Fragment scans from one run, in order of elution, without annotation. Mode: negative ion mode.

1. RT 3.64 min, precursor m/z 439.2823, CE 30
strong (>30%): 130.9775 131.1152 155.1641 170.9263 172.0828

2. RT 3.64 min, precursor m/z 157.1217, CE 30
strong (>30%): 113.9247 157.1219
medium (5-30%): 98.9374
weak (<5%): 77.0986 93.0518 96.9747 113.0955

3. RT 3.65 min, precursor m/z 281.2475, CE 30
strong (>30%): 281.2475
weak (<5%): 281.3197

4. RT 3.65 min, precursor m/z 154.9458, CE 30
strong (>30%): 154.9458
weak (<5%): 91.9715 142.8399

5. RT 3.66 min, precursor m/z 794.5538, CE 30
strong (>30%): 74.0231 712.5502
medium (5-30%): 404.3143 470.2850 794.5490
weak (<5%): 203.1052 300.3223 308.1135 327.7489 514.2780

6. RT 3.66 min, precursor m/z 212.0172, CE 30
strong (>30%): 92.0489 140.9998 146.0959 148.1115
medium (5-30%): 134.0267 136.0421 156.0108 212.0145

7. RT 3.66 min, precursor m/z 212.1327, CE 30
strong (>30%): 92.0489 140.9999 146.0959 148.1116
medium (5-30%): 134.0266 136.0422 156.0108
weak (<5%): 93.0329

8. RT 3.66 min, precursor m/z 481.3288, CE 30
strong (>30%): 131.0773 196.1482 304.1895 391.2309 399.4406

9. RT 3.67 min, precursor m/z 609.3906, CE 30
strong (>30%): 104.4029 201.5969 388.4353 475.5261

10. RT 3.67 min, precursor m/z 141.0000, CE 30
strong (>30%): 81.9231 93.9119 102.0073 102.0836 102.0938 103.1270 104.1265 121.8630 122.1144 126.1092

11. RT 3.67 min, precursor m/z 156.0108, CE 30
strong (>30%): 92.0490 156.0109
weak (<5%): 78.9718 79.9795

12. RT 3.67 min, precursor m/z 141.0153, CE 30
strong (>30%): 93.8118

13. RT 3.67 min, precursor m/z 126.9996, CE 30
strong (>30%): 106.5355 117.8475

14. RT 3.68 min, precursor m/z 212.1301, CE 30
strong (>30%): 140.9998 146.0959 148.1116
medium (5-30%): 92.0490 134.0265 136.0419 156.0108

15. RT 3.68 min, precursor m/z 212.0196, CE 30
strong (>30%): 92.0490 140.9998 146.0959 148.1116
medium (5-30%): 134.0267 136.0421 156.0110

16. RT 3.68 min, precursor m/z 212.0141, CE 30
strong (>30%): 92.0489 140.9999 146.0959 148.1116
medium (5-30%): 134.0262 136.0419 156.0111

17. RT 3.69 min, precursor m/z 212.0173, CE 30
strong (>30%): 92.0490 140.9998 146.0958 148.1116
medium (5-30%): 136.0421 156.0111

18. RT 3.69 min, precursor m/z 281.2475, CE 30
strong (>30%): 281.2474
weak (<5%): 70.3101

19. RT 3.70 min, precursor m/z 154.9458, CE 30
strong (>30%): 154.9458
weak (<5%): 72.9915 111.9410 115.8819 118.9244

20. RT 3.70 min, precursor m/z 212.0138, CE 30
strong (>30%): 92.0490 140.9999 146.0960 148.1116
medium (5-30%): 134.0265 136.0421 156.0108

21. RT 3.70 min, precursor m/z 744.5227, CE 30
strong (>30%): 744.5222
medium (5-30%): 464.2811
weak (<5%): 186.1258 201.2584 207.1855 280.9322 462.2637 618.6722 645.5753

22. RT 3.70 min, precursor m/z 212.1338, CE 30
strong (>30%): 92.0489 140.9999 146.0959 148.1115
medium (5-30%): 134.0264 136.0421 156.0109

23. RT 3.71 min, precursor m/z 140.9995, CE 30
strong (>30%): 70.0184 73.9908 76.0182 78.9256 78.9635 85.0182 87.0040 124.8919

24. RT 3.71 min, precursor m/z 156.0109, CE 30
strong (>30%): 92.0490 156.0109
weak (<5%): 78.9717 79.9795

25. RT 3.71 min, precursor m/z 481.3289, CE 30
strong (>30%): 391.2320
medium (5-30%): 85.4911 114.2728 114.6561 117.3334 121.0498 131.5576 142.2668

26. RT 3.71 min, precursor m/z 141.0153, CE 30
strong (>30%): 70.8640 72.8997 79.3498 80.6365 141.0186

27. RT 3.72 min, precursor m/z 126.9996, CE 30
strong (>30%): 96.5017

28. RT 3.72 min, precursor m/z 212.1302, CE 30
strong (>30%): 92.0490 140.9998 146.0958 148.1116
medium (5-30%): 136.0421 156.0108
weak (<5%): 134.0265

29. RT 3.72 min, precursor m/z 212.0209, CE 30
strong (>30%): 92.0489 141.0000 146.0958 148.1116
medium (5-30%): 134.0266 136.0421 156.0110 212.0248

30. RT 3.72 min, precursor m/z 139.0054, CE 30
strong (>30%): 96.9584
medium (5-30%): 139.0051
weak (<5%): 126.7821 132.5579

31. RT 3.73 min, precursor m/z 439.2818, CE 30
strong (>30%): 79.0072 85.7628 113.7610 190.2801 224.0155 310.2964 336.5457

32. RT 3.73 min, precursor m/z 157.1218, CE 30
strong (>30%): 113.9245 157.1217
medium (5-30%): 93.0524 96.9746 98.9379
weak (<5%): 75.0071 113.0957

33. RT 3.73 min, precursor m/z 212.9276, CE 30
strong (>30%): 147.0993 149.1150
medium (5-30%): 92.0490 93.0520 136.0417 140.9998 142.0032 148.1114 156.0109 157.0144

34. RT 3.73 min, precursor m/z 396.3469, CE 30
strong (>30%): 80.5084 82.5321 92.4018 203.1002 230.6641

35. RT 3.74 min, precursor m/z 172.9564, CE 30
strong (>30%): 154.9457
medium (5-30%): 172.9563
weak (<5%): 76.9685 154.9768

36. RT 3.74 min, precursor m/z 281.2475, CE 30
strong (>30%): 281.2473
weak (<5%): 70.3101

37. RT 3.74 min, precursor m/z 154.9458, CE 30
strong (>30%): 154.9458
weak (<5%): 72.9914 114.7273 148.2942

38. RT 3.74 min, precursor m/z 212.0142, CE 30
strong (>30%): 92.0489 140.9998 146.0959 148.1115
medium (5-30%): 136.0421 156.0107 212.0138
weak (<5%): 134.0262

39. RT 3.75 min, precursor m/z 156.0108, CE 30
strong (>30%): 92.0489 156.0108
weak (<5%): 78.9717 79.9796

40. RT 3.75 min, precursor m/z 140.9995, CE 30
strong (>30%): 71.8804 77.4096

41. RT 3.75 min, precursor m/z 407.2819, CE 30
strong (>30%): 311.2944

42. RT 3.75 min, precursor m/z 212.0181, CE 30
strong (>30%): 92.0490 140.9999 146.0959 148.1116
medium (5-30%): 134.0265 136.0421 156.0109

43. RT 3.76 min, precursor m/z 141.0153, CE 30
strong (>30%): 88.2282 110.8264 141.0190

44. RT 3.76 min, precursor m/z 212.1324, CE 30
strong (>30%): 92.0489 140.9999 146.0958 148.1115
medium (5-30%): 134.0266 136.0421 156.0110

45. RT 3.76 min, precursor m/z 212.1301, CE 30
strong (>30%): 92.0490 140.9998 146.0959 148.1115
medium (5-30%): 136.0419 156.0107 197.1232

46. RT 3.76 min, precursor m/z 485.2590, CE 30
strong (>30%): 154.9458 172.9563
medium (5-30%): 311.2945
weak (<5%): 287.2512

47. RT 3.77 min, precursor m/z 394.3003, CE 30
strong (>30%): 312.2977
medium (5-30%): 311.2945 394.3005
weak (<5%): 304.2115

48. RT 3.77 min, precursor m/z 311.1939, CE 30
strong (>30%): 311.2943
weak (<5%): 311.2068 311.3615

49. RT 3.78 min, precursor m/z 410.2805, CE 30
strong (>30%): 311.2939 312.2979
weak (<5%): 304.1945 304.2280 392.2346

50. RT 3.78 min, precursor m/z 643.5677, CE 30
strong (>30%): 311.2943

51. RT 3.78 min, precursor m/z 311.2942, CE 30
strong (>30%): 311.2943
weak (<5%): 77.8215

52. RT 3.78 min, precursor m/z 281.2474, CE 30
strong (>30%): 281.2474
weak (<5%): 281.3197

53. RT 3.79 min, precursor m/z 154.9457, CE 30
strong (>30%): 154.9457
weak (<5%): 72.9917 85.9585 145.9466

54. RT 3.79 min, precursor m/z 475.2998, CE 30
strong (>30%): 311.2944 393.2968
medium (5-30%): 141.0153
weak (<5%): 138.0665 344.3006 466.9370

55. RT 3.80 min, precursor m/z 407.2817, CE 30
strong (>30%): 311.2943

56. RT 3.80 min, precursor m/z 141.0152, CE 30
strong (>30%): 72.9013 74.9833 79.0136 83.0337 90.0543 102.1304 115.8847 120.8938 124.1210 133.8838

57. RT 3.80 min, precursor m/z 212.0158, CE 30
strong (>30%): 140.9998 146.0957 148.1115
medium (5-30%): 92.0489 136.0422 156.0107

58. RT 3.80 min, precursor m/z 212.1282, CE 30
strong (>30%): 92.0489 140.9998 146.0959 148.1115
medium (5-30%): 136.0421 156.0108
weak (<5%): 134.0264

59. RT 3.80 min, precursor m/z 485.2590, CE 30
strong (>30%): 154.9458 172.9563
medium (5-30%): 198.0385 311.2945
weak (<5%): 92.9247

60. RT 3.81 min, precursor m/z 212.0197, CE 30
strong (>30%): 140.9999 146.0959 148.1115
medium (5-30%): 92.0490 134.0265 136.0419 156.0109

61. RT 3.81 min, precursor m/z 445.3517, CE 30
strong (>30%): 445.3519
medium (5-30%): 313.2558 331.2668 415.3032
weak (<5%): 114.8555 263.8607 304.2065 349.7035

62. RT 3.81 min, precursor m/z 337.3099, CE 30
strong (>30%): 337.3099
weak (<5%): 254.9056

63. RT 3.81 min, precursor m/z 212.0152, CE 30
strong (>30%): 140.9998 146.0958 148.1115
medium (5-30%): 92.0489 134.0266 136.0422 156.0107 212.0140

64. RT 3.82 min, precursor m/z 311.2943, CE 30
strong (>30%): 311.2943
weak (<5%): 311.1671 311.3830

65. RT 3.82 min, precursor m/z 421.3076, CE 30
strong (>30%): 91.0248 101.7767 141.3656 278.5813

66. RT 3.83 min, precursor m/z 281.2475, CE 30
strong (>30%): 281.2474
weak (<5%): 70.3100

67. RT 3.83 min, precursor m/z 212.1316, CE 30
strong (>30%): 92.0490 140.9998 146.0959 148.1116
medium (5-30%): 134.0268 136.0420 156.0109

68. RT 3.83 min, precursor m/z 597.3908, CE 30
strong (>30%): 92.4675 299.0161

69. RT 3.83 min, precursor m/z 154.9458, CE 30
strong (>30%): 154.9457
weak (<5%): 72.9914

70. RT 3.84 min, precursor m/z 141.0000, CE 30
strong (>30%): 82.7331 120.8695

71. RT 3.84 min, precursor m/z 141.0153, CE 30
strong (>30%): 93.0482 141.0190

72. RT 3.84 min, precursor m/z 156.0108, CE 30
strong (>30%): 92.0489 156.0109
weak (<5%): 78.9717 79.9795 142.1284 145.0854

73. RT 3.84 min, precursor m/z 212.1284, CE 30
strong (>30%): 92.0490 140.9999 146.0958 148.1115
medium (5-30%): 134.0264 136.0421 156.0107

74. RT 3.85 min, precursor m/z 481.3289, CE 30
strong (>30%): 101.9444 140.8262 391.2332

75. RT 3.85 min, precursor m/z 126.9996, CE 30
strong (>30%): 73.6258 109.7885 112.4101

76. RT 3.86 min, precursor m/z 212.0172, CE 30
strong (>30%): 140.9997 146.0959 148.1115
medium (5-30%): 92.0489 136.0421 156.0107

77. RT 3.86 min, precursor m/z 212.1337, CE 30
strong (>30%): 92.0490 140.9998 146.0959 148.1116
medium (5-30%): 134.0264 136.0422 156.0107

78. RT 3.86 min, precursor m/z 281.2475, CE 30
strong (>30%): 281.2474

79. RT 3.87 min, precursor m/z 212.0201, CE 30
strong (>30%): 146.0960 148.1116
medium (5-30%): 92.0490 134.0265 136.0422 140.9998 156.0109 212.0238

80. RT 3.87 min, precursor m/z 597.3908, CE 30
strong (>30%): 125.1328 203.9937 363.9474 374.3100

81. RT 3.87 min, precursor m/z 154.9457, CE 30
strong (>30%): 154.9457
weak (<5%): 154.9153 154.9834

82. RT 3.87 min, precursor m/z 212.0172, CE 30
strong (>30%): 92.0490 140.9998 146.0958 148.1115
medium (5-30%): 134.0262 136.0421 156.0109

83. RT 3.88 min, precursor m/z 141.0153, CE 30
strong (>30%): 73.3155 80.1059 100.6018

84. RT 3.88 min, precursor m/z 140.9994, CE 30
strong (>30%): 72.0231 107.2402 120.6937 134.2306

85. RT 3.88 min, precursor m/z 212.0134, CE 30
strong (>30%): 92.0489 140.9998 146.0959 148.1116
medium (5-30%): 134.0264 136.0420 156.0107

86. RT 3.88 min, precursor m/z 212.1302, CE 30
strong (>30%): 92.0490 141.0000 146.0959 148.1116
medium (5-30%): 134.0267 136.0421 156.0111

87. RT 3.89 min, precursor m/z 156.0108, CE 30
strong (>30%): 92.0490 156.0109
weak (<5%): 78.9718 79.9795

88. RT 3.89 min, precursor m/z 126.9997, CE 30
strong (>30%): 70.5794

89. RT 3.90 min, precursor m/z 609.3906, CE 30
strong (>30%): 203.1075 262.2851 503.4204 527.6024 569.2668

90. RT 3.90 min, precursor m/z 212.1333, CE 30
strong (>30%): 92.0490 141.0000 146.0958 148.1116
medium (5-30%): 134.0261 136.0422 156.0108

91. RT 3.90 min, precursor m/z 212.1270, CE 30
strong (>30%): 92.0489 140.9998 146.0959 148.1115
medium (5-30%): 134.0264 136.0421 156.0108 197.1458

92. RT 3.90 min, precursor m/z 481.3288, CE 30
strong (>30%): 186.0737 391.2321
medium (5-30%): 74.0405 136.8475 458.6967

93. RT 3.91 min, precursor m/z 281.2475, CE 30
strong (>30%): 281.2474

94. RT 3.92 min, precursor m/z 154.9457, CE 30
strong (>30%): 154.9458
weak (<5%): 72.9914 129.8565

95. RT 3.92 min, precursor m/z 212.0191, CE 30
strong (>30%): 92.0489 140.9998 146.0958 148.1115
medium (5-30%): 134.0262 136.0421 156.0111

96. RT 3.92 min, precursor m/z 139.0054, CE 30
strong (>30%): 96.9584
medium (5-30%): 139.0050
weak (<5%): 79.4179 116.7367 134.5992

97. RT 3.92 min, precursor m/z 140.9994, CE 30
strong (>30%): 87.1189 96.9039 98.0923 130.9218 132.0664

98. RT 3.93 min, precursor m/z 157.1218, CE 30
strong (>30%): 113.9246 157.1217
medium (5-30%): 93.0526 96.9750 98.9375

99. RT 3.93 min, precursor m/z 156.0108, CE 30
strong (>30%): 92.0489 156.0109
weak (<5%): 78.9718 79.9798 100.9408

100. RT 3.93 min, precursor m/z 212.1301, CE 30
strong (>30%): 140.9998 146.0959 148.1116
medium (5-30%): 92.0489 134.0262 136.0420 156.0109 212.1338

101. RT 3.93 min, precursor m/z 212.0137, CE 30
strong (>30%): 92.0489 140.9998 146.0958 148.1115
medium (5-30%): 136.0422 156.0107 212.0099

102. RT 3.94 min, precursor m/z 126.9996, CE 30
strong (>30%): 78.6868 80.3334 85.5323 112.9356

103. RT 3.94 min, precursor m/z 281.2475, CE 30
strong (>30%): 281.2475
weak (<5%): 197.1392

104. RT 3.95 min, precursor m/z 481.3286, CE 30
strong (>30%): 83.9378 160.7985 167.9747 198.0370 218.9160 250.3126 309.2908 391.2332 402.4033

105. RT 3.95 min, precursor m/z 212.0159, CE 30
strong (>30%): 92.0489 140.9999 146.0958 148.1116
medium (5-30%): 134.0264 136.0420 156.0107

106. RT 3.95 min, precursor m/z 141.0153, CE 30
strong (>30%): 73.0344 73.8906 75.0552 75.8746 75.8795 76.9172 92.0357 104.1384 116.9909 126.0345

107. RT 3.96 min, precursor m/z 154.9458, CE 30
strong (>30%): 154.9457
weak (<5%): 72.9913 116.9223

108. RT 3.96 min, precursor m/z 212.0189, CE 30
strong (>30%): 92.0489 140.9999 146.0958 148.1116
medium (5-30%): 134.0265 136.0422 156.0107

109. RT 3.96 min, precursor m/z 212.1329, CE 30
strong (>30%): 92.0489 140.9998 146.0958 148.1115
medium (5-30%): 134.0264 136.0419 156.0106

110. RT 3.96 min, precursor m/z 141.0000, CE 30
strong (>30%): 81.1542 81.7757

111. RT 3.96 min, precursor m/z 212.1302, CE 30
strong (>30%): 92.0489 140.9998 146.0959 148.1116
medium (5-30%): 134.0264 136.0422 156.0110

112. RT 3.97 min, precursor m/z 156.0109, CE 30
strong (>30%): 92.0490 156.0108
weak (<5%): 78.9719 79.9793 81.9191 93.9584

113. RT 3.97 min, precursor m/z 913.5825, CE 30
strong (>30%): 257.1536 913.5803
medium (5-30%): 277.1804 605.3833
weak (<5%): 117.0908 234.0298 508.9543 726.9308

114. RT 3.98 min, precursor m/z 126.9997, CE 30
strong (>30%): 75.9472 82.0172

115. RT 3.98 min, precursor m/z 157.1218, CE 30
strong (>30%): 113.9247 157.1218
medium (5-30%): 93.0526 98.9377
weak (<5%): 75.0072 96.9750 113.0960

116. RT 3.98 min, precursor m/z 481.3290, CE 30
strong (>30%): 304.2124
medium (5-30%): 127.9091 187.1264 198.0935 379.2393 420.3687 471.1256

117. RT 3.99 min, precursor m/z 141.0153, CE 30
strong (>30%): 94.6271 135.1282

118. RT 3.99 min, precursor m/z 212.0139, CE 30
strong (>30%): 140.9998 146.0958 148.1115
medium (5-30%): 92.0489 136.0421 156.0108
weak (<5%): 134.0265

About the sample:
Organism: Homo sapiens
Instrument: Thermo Q Exactive Plus Orbitrap
Preparation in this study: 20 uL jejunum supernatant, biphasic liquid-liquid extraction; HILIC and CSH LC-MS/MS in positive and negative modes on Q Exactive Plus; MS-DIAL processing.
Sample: time: time point 10; method: CSH, negative mode; material: jejunum lumen supernatant; factor: Time point 10
Dataset: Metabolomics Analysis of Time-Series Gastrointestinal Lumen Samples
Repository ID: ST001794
